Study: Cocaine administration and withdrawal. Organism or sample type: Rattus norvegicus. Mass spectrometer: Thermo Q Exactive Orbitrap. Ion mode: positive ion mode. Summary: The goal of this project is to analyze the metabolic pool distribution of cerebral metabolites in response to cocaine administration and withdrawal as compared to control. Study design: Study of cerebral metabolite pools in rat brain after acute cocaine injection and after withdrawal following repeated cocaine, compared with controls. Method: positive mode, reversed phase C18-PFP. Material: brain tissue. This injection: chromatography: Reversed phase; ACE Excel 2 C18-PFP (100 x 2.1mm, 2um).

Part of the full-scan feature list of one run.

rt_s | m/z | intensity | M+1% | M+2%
312 | 535.1 | 2.9e4 | - | -
312 | 539.3 | 2.6e4 | - | -
312 | 511.2 | 2.5e4 | - | -
313 | 298.1 | 7.0e4 | - | -
313 | 281.2 | 5.9e4 | - | -
313 | 303.2 | 3.2e4 | - | -
313 | 88.2 | 3.1e4 | - | -
313 | 95.8 | 8.4e4 | - | -
314 | 365.2 | 4.3e4 | - | -
314 | 257.0 | 3.9e4 | - | -
314 | 423.3 | 3.7e4 | 38 | -
314 | 230.1 | 3.2e4 | - | -
314 | 591.0 | 2.7e4 | 50 | -
314 | 152.2 | 2.7e4 | - | -
314 | 314.1 | 8.6e4 | - | -
314 | 283.3 | 7.1e4 | - | -
314 | 319.2 | 5.3e4 | - | -
314 | 475.3 | 2.5e4 | - | -
315 | 268.1 | 7.0e4 | - | -
315 | 276.0 | 4.3e4 | - | -
315 | 737.7 | 4.0e4 | 47 | -
315 | 270.3 | 3.8e4 | - | -
315 | 440.3 | 3.4e4 | - | -
315 | 450.1 | 7.6e4 | - | -
315 | 463.3 | 7.0e4 | 39 | -
315 | 445.4 | 6.6e4 | - | -
315 | 420.1 | 6.0e4 | 45 | -
315 | 372.3 | 5.8e4 | - | -
315 | 451.1 | 5.5e4 | - | -
315 | 429.4 | 4.5e4 | - | -
315 | 392.3 | 4.4e4 | - | -
315 | 492.1 | 3.9e4 | - | -
315 | 446.2 | 3.9e4 | - | -
315 | 425.4 | 3.4e4 | - | -
315 | 465.2 | 3.3e4 | - | -
315 | 479.2 | 2.8e4 | - | -
315 | 434.2 | 2.7e4 | - | -
316 | 422.2 | 4.5e4 | - | -
316 | 288.3 | 6.8e4 | - | -
316 | 646.1 | 5.5e4 | - | -
316 | 419.3 | 2.9e4 | - | -
316 | 641.4 | 2.8e4 | - | -
316 | 714.2 | 2.6e4 | - | -
317 | 339.3 | 1.1e5 | - | -
317 | 271.2 | 7.5e4 | - | -
317 | 255.0 | 6.8e4 | - | -
317 | 278.4 | 6.0e4 | - | -
317 | 205.1 | 5.7e4 | - | -
317 | 273.1 | 5.2e4 | - | -
317 | 333.4 | 5.1e4 | - | -
317 | 296.1 | 4.7e4 | - | -
317 | 191.2 | 4.3e4 | - | -
317 | 299.3 | 3.8e4 | - | -
317 | 274.2 | 3.6e4 | - | -
317 | 573.4 | 2.9e4 | - | -
317 | 179.3 | 2.9e4 | - | -
317 | 578.7 | 2.8e4 | - | -
317 | 149.1 | 2.8e4 | - | -
317 | 402.3 | 2.7e4 | - | -
317 | 538.2 | 5.3e4 | - | -
317 | 795.6 | 3.4e4 | 59 | -
317 | 539.2 | 3.3e4 | - | -
317 | 227.2 | 3.3e4 | - | -
317 | 543.5 | 3.1e4 | - | -
317 | 613.9 | 3.0e4 | - | -
317 | 558.5 | 2.8e4 | - | -
317 | 623.6 | 2.6e4 | - | -
317 | 651.4 | 2.6e4 | - | -
317 | 399.2 | 5.8e4 | - | -
317 | 343.2 | 3.8e4 | - | -
318 | 283.1 | 2.9e4 | - | -
318 | 620.6 | 2.9e4 | - | -
318 | 458.2 | 2.7e4 | - | -
318 | 101.2 | 1.1e5 | - | -
318 | 200.8 | 1.0e5 | - | -
318 | 522.7 | 6.2e4 | - | -
318 | 523.8 | 3.6e4 | - | -
318 | 358.2 | 3.4e4 | - | -
318 | 306.2 | 3.0e4 | - | -
318 | 192.2 | 2.5e4 | - | -
319 | 345.3 | 4.7e4 | - | -
319 | 340.3 | 4.5e4 | - | -
319 | 619.4 | 3.0e4 | - | -
319 | 697.6 | 2.7e4 | - | -
319 | 401.4 | 4.1e4 | - | -
319 | 853.6 | 2.6e4 | - | -
320 | 95.7 | 9.6e4 | - | -
320 | 881.8 | 4.4e4 | - | -
320 | 234.1 | 3.6e4 | - | -
320 | 668.1 | 3.4e4 | - | -
320 | 348.1 | 3.4e4 | - | -
320 | 204.2 | 3.3e4 | - | -
320 | 285.1 | 2.6e4 | - | -
320 | 152.2 | 2.5e4 | - | -
321 | 718.2 | 5.7e4 | - | -
321 | 252.2 | 5.0e4 | - | -
321 | 257.0 | 4.8e4 | - | -
321 | 666.2 | 4.4e4 | - | -
321 | 207.2 | 4.1e4 | - | -
321 | 667.2 | 3.5e4 | - | -
